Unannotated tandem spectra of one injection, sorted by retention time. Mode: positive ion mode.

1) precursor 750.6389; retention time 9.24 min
mz:750.6417 ab:100; mz:742.2214 ab:43; mz:369.4085 ab:47; mz:284.2615 ab:39; mz:283.2617 ab:62
mz:269.2434 ab:60; mz:255.2280 ab:40; mz:255.1562 ab:46; mz:221.1369 ab:38; mz:166.0889 ab:39

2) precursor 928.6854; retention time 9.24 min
mz:928.6912 ab:31; mz:902.0944 ab:18; mz:742.2648 ab:15; mz:478.2446 ab:17; mz:395.1281 ab:14
mz:269.1177 ab:14; mz:228.2027 ab:19; mz:227.2009 ab:100; mz:180.8932 ab:15; mz:164.9227 ab:22

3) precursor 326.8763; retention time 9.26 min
mz:282.8921 ab:36; mz:282.8419 ab:46; mz:274.3279 ab:36; mz:263.8860 ab:45; mz:261.8991 ab:44
mz:219.9853 ab:35; mz:214.9430 ab:43; mz:160.9084 ab:42; mz:158.9640 ab:44; mz:90.9772 ab:100

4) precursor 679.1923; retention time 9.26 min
mz:676.5812 ab:40; mz:664.4531 ab:62; mz:663.4407 ab:100; mz:551.3309 ab:49; mz:511.2792 ab:57
mz:495.2712 ab:42; mz:470.8734 ab:41; mz:264.8945 ab:45; mz:173.1306 ab:45; mz:142.9382 ab:65

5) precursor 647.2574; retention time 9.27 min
mz:386.1107 ab:48; mz:370.3602 ab:49; mz:311.9394 ab:48; mz:287.1949 ab:58; mz:253.2132 ab:68
mz:233.8976 ab:53; mz:232.9065 ab:100; mz:174.0185 ab:51; mz:164.9182 ab:82; mz:93.0725 ab:60

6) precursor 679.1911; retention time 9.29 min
mz:676.4571 ab:61; mz:663.4427 ab:53; mz:628.9913 ab:46; mz:495.2647 ab:100; mz:488.8625 ab:50
mz:413.2397 ab:48; mz:407.7539 ab:54; mz:369.2515 ab:43; mz:282.2513 ab:86; mz:142.9375 ab:84

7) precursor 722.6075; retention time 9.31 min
mz:722.6044 ab:65; mz:720.6348 ab:22; mz:438.8003 ab:28; mz:389.8660 ab:30; mz:255.2305 ab:100
mz:233.1736 ab:23; mz:228.2091 ab:23; mz:227.2039 ab:22; mz:117.0946 ab:28; mz:101.0920 ab:20

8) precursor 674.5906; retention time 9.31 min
mz:674.5894 ab:100; mz:604.5292 ab:52; mz:504.8234 ab:40; mz:401.2528 ab:43; mz:369.3451 ab:64
mz:363.2140 ab:44; mz:281.2437 ab:73; mz:219.2017 ab:43; mz:155.1087 ab:50; mz:127.1477 ab:42

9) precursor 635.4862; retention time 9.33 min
mz:626.9657 ab:69; mz:342.7707 ab:39; mz:298.7404 ab:47; mz:269.7128 ab:65; mz:269.2058 ab:43
mz:243.1730 ab:41; mz:173.1546 ab:100; mz:139.1091 ab:37; mz:117.0897 ab:78; mz:115.1113 ab:64

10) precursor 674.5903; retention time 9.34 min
mz:674.5806 ab:100; mz:281.2501 ab:75; mz:274.1701 ab:32; mz:267.2249 ab:33; mz:243.8617 ab:35
mz:241.1807 ab:32; mz:219.2137 ab:36; mz:218.1729 ab:39; mz:200.9525 ab:44; mz:99.0854 ab:40

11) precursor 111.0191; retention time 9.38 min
mz:75.8931 ab:100

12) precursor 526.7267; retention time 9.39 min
mz:414.2595 ab:48; mz:381.3253 ab:60; mz:301.1365 ab:49; mz:243.9395 ab:49; mz:242.8540 ab:49
mz:227.2030 ab:49; mz:208.9122 ab:73; mz:190.9059 ab:100; mz:184.9074 ab:50; mz:184.8866 ab:72

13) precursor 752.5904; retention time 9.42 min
mz:752.5793 ab:26; mz:750.6544 ab:20; mz:747.2405 ab:13; mz:411.3715 ab:13; mz:284.2716 ab:13
mz:283.2620 ab:35; mz:228.2020 ab:29; mz:227.1982 ab:100; mz:218.9137 ab:13; mz:147.0050 ab:13

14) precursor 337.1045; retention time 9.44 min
mz:337.1063 ab:100; mz:319.2893 ab:29; mz:274.1208 ab:16; mz:270.9734 ab:16; mz:233.0201 ab:42
mz:169.0329 ab:38; mz:141.1589 ab:21; mz:101.0582 ab:43

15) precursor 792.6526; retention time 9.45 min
mz:788.7989 ab:42; mz:787.6157 ab:42; mz:687.7558 ab:37; mz:426.3022 ab:47; mz:322.2160 ab:49
mz:291.2320 ab:49; mz:281.2468 ab:100; mz:253.2174 ab:40; mz:240.2030 ab:46; mz:133.0819 ab:36

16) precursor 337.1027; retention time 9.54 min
mz:337.1002 ab:100; mz:319.2540 ab:27; mz:312.9204 ab:42; mz:222.9204 ab:26; mz:213.0125 ab:24
mz:184.8912 ab:27; mz:167.9338 ab:4; mz:158.9603 ab:36; mz:151.9339 ab:20; mz:119.0671 ab:36

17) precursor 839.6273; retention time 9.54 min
mz:839.6174 ab:56; mz:444.8224 ab:39; mz:337.7362 ab:41; mz:320.2387 ab:51; mz:226.9455 ab:100
mz:175.1336 ab:45; mz:157.1209 ab:42; mz:136.0963 ab:39; mz:108.0892 ab:42; mz:103.0747 ab:79

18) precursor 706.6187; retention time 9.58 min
mz:706.6182 ab:98; mz:285.2724 ab:19; mz:284.2603 ab:26; mz:283.2620 ab:100; mz:269.2483 ab:38
mz:255.2299 ab:43; mz:254.8577 ab:17; mz:217.1609 ab:21; mz:133.0841 ab:19; mz:129.9856 ab:17

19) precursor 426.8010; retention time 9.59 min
mz:425.2919 ab:51; mz:352.8548 ab:46; mz:216.9213 ab:40; mz:190.9049 ab:60; mz:184.8922 ab:58
mz:133.1047 ab:42; mz:127.1556 ab:44; mz:104.0111 ab:47; mz:90.9761 ab:100; mz:80.9467 ab:38

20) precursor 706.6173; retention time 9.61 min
mz:706.6168 ab:63; mz:285.2712 ab:15; mz:284.2628 ab:36; mz:283.2631 ab:100; mz:281.2504 ab:21
mz:270.2451 ab:19; mz:269.2471 ab:41; mz:255.2307 ab:39; mz:198.2281 ab:15; mz:187.1196 ab:12

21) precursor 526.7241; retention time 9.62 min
mz:511.4964 ab:39; mz:352.7945 ab:35; mz:341.8033 ab:34; mz:312.2592 ab:38; mz:283.2334 ab:39
mz:270.2472 ab:47; mz:208.9091 ab:42; mz:190.1257 ab:35; mz:190.0160 ab:35; mz:184.8930 ab:100

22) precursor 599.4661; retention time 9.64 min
mz:505.7584 ab:21; mz:469.7147 ab:20; mz:431.9528 ab:21; mz:412.3902 ab:28; mz:411.3612 ab:100
mz:319.2434 ab:22; mz:313.2687 ab:22; mz:133.0866 ab:20; mz:127.1659 ab:30; mz:90.9769 ab:21

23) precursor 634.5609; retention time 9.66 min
mz:634.5613 ab:80; mz:423.4624 ab:38; mz:404.8372 ab:46; mz:283.2665 ab:46; mz:269.2482 ab:48
mz:256.2318 ab:80; mz:255.2322 ab:100; mz:241.2149 ab:48; mz:227.1995 ab:52; mz:85.1018 ab:38

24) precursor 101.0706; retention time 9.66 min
mz:101.0703 ab:100

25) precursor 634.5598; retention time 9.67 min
mz:634.5629 ab:100; mz:631.4752 ab:21; mz:288.2607 ab:22; mz:285.8188 ab:21; mz:283.2535 ab:27
mz:256.2286 ab:48; mz:255.2310 ab:88; mz:228.2035 ab:28; mz:227.2014 ab:23; mz:226.9508 ab:36

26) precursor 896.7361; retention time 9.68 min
mz:896.7371 ab:100; mz:894.7144 ab:24; mz:815.0940 ab:23; mz:784.4271 ab:22; mz:601.3078 ab:26
mz:284.2599 ab:44; mz:283.2655 ab:49; mz:269.2561 ab:26; mz:255.2317 ab:59; mz:226.9482 ab:26

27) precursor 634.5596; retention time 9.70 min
mz:634.5661 ab:91; mz:468.8867 ab:31; mz:380.3702 ab:32; mz:295.0880 ab:35; mz:284.7944 ab:32
mz:255.2327 ab:100; mz:183.1406 ab:38; mz:169.1930 ab:31; mz:169.1516 ab:32; mz:145.1235 ab:31

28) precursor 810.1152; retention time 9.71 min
mz:795.5345 ab:45; mz:788.7587 ab:45; mz:517.3641 ab:48; mz:436.2968 ab:45; mz:371.2406 ab:40
mz:293.2026 ab:46; mz:233.1773 ab:45; mz:173.1534 ab:100; mz:95.0855 ab:42; mz:87.0419 ab:42

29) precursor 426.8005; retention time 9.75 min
mz:392.7397 ab:42; mz:379.2110 ab:44; mz:378.8356 ab:47; mz:245.8393 ab:44; mz:243.8361 ab:47
mz:213.9759 ab:45; mz:198.8634 ab:59; mz:190.9038 ab:47; mz:95.0815 ab:46; mz:90.9773 ab:100

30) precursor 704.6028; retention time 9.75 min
mz:704.5936 ab:100; mz:563.5151 ab:31; mz:387.3921 ab:33; mz:337.7165 ab:28; mz:310.9248 ab:31
mz:281.2455 ab:60; mz:226.9574 ab:34; mz:133.0848 ab:34; mz:107.9648 ab:29; mz:97.0906 ab:37

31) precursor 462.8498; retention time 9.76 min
mz:427.2863 ab:36; mz:388.1163 ab:37; mz:281.9459 ab:36; mz:258.9035 ab:38; mz:226.9501 ab:100
mz:218.9157 ab:35; mz:201.8631 ab:36; mz:184.9012 ab:42; mz:158.9631 ab:94; mz:142.1687 ab:42

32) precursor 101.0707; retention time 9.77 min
mz:101.3078 ab:9; mz:101.0698 ab:100

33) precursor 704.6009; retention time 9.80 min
mz:704.6041 ab:88; mz:504.7699 ab:43; mz:371.9920 ab:43; mz:286.9626 ab:41; mz:283.2580 ab:66
mz:281.2500 ab:100; mz:253.2149 ab:69; mz:232.1861 ab:43; mz:206.1940 ab:43; mz:107.0848 ab:42

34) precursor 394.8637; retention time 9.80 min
mz:393.2216 ab:33; mz:377.3252 ab:35; mz:322.2442 ab:37; mz:226.9540 ab:49; mz:208.9034 ab:29
mz:195.1195 ab:39; mz:159.9617 ab:47; mz:158.9647 ab:43; mz:90.9767 ab:100; mz:80.9449 ab:29

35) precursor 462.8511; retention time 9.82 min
mz:461.3032 ab:24; mz:445.4220 ab:24; mz:434.9946 ab:25; mz:396.9759 ab:24; mz:350.8121 ab:22
mz:316.8324 ab:22; mz:256.9697 ab:29; mz:226.9557 ab:89; mz:158.9646 ab:100; mz:90.9730 ab:26

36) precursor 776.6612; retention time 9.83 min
mz:776.6556 ab:100; mz:590.5444 ab:61; mz:505.3289 ab:57; mz:281.2459 ab:60; mz:269.2437 ab:94
mz:268.2393 ab:56; mz:255.2284 ab:87; mz:237.2206 ab:56; mz:200.9610 ab:56; mz:177.1085 ab:88

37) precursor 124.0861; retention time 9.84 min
mz:124.0865 ab:100; mz:96.8559 ab:3

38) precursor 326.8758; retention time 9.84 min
mz:307.1898 ab:35; mz:281.8935 ab:29; mz:274.0845 ab:30; mz:220.8680 ab:30; mz:190.8968 ab:27
mz:190.0216 ab:37; mz:159.9693 ab:43; mz:158.9647 ab:81; mz:133.9686 ab:34; mz:90.9758 ab:100

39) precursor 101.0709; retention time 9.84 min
mz:101.0690 ab:100; mz:82.9406 ab:31

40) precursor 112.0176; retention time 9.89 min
mz:97.0872 ab:100; mz:96.8601 ab:65

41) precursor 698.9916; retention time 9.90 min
mz:698.9862 ab:100; mz:696.5042 ab:71; mz:696.0106 ab:70; mz:688.5027 ab:45; mz:301.2163 ab:56
mz:255.1600 ab:45; mz:243.1678 ab:64; mz:214.1536 ab:62; mz:173.1508 ab:47; mz:115.1122 ab:75

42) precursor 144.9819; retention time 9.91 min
mz:144.9811 ab:100; mz:131.9538 ab:4; mz:122.9713 ab:14; mz:122.1279 ab:5; mz:121.9657 ab:90
mz:103.9549 ab:14

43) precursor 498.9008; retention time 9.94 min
mz:495.3239 ab:28; mz:384.2346 ab:24; mz:371.0229 ab:19; mz:362.9241 ab:100; mz:294.9362 ab:38
mz:226.9539 ab:76; mz:207.8533 ab:18; mz:158.9644 ab:53; mz:121.0952 ab:17; mz:90.9765 ab:35

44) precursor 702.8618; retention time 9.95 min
mz:699.4813 ab:49; mz:698.9824 ab:50; mz:695.4255 ab:38; mz:567.7346 ab:33; mz:430.9161 ab:35
mz:429.8478 ab:35; mz:413.2848 ab:31; mz:362.9172 ab:54; mz:318.9911 ab:31; mz:226.9503 ab:100

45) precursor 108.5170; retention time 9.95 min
mz:105.0336 ab:3; mz:100.0137 ab:18; mz:98.0135 ab:100; mz:97.0146 ab:19; mz:94.9462 ab:15

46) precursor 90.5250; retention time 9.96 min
mz:88.0227 ab:100; mz:87.9960 ab:6; mz:79.0175 ab:44

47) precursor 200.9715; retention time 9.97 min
mz:200.9746 ab:71; mz:187.9601 ab:35; mz:182.9661 ab:100; mz:177.9691 ab:36; mz:161.9693 ab:65
mz:158.9610 ab:39; mz:155.9775 ab:93; mz:144.9633 ab:40; mz:125.9581 ab:35; mz:116.9690 ab:53

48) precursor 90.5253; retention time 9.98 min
mz:88.0223 ab:100; mz:80.0371 ab:7; mz:79.0182 ab:33; mz:79.0048 ab:6

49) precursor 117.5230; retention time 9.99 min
mz:114.9554 ab:83; mz:100.9423 ab:26; mz:100.0216 ab:80; mz:99.0003 ab:100; mz:98.9509 ab:85

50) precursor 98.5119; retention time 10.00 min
mz:97.0086 ab:23; mz:96.8794 ab:12; mz:96.0085 ab:83; mz:95.9074 ab:12; mz:90.8611 ab:11
mz:88.0243 ab:58; mz:88.0035 ab:14; mz:87.0027 ab:100; mz:78.0101 ab:9; mz:77.9965 ab:28

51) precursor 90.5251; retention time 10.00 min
mz:88.0225 ab:100; mz:87.0037 ab:25; mz:81.0361 ab:7; mz:80.0210 ab:8; mz:79.0160 ab:28

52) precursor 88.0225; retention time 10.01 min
mz:88.0222 ab:29; mz:86.5068 ab:31; mz:86.0042 ab:100; mz:83.4865 ab:5

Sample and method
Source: Homo sapiens
Mass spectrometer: maXis
Study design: Skin swabs from healthy volunteers were collected weekly over 9 weeks while beauty product use was stopped, then a set of common products was applied, then normal routines resumed. The study asks how personal care products change skin chemistry and how long their ingredients persist.
Run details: method: C18 positive ESI, maXis Q-TOF; material: skin swab, Face; clinical group: healthy; treatment: no beauty products; time: week 1.5
Title: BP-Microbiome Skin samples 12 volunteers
